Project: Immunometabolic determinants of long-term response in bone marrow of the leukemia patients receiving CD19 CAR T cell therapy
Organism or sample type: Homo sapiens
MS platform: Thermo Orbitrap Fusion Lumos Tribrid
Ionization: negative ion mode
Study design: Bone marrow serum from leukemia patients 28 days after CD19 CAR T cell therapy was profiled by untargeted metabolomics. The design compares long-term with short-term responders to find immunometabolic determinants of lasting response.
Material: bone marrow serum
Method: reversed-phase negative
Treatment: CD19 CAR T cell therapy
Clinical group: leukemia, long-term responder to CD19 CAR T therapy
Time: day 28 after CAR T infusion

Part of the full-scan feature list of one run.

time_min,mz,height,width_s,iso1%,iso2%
5.77,331.022,5.5e5,3,15,-
5.77,710.180,5.4e5,2,-,-
5.77,500.635,5.4e5,2,-,-
5.77,348.005,5.3e5,3,-,-
5.77,355.025,5.3e5,3,-,-
5.77,489.107,5.1e5,2,-,-
5.77,649.210,5.1e5,2,-,-
5.77,583.093,5.0e5,2,32,-
5.77,507.096,5.0e5,2,-,-
5.77,225.064,4.9e5,3,-,-
5.77,329.026,4.9e5,3,26,-
5.77,497.142,4.9e5,2,25,-
5.77,145.051,4.8e5,4,-,-
5.77,552.095,4.8e5,2,28,-
5.77,514.110,4.7e5,2,-,-
5.77,741.178,4.6e5,2,37,-
5.77,1004.272,4.5e5,3,43,33
5.77,506.089,4.3e5,2,-,-
5.77,512.623,4.3e5,2,-,-
5.77,469.100,4.3e5,2,-,-
5.77,356.025,4.2e5,3,-,-
5.77,231.087,4.2e5,4,12,-
5.77,986.308,3.9e5,3,50,-
5.77,727.705,3.6e5,2,82,-
5.77,594.695,3.5e5,2,51,-
5.77,980.294,3.4e5,2,38,-
5.77,513.110,3.3e5,2,-,-
5.77,603.180,3.1e5,2,-,-
5.77,497.068,3.1e5,2,-,-
5.77,605.686,3.0e5,2,-,-
5.77,712.206,2.8e5,2,-,-
5.77,104.817,2.7e5,2,-,-
5.77,104.708,2.6e5,2,-,-
5.77,150.056,2.5e5,2,-,-
5.77,591.687,2.5e5,2,-,-
5.77,487.112,2.4e5,2,-,-
5.77,523.141,2.4e5,2,-,-
5.77,365.135,2.3e5,3,-,-
5.77,394.010,2.3e5,3,-,-
5.77,204.080,2.2e5,2,-,-
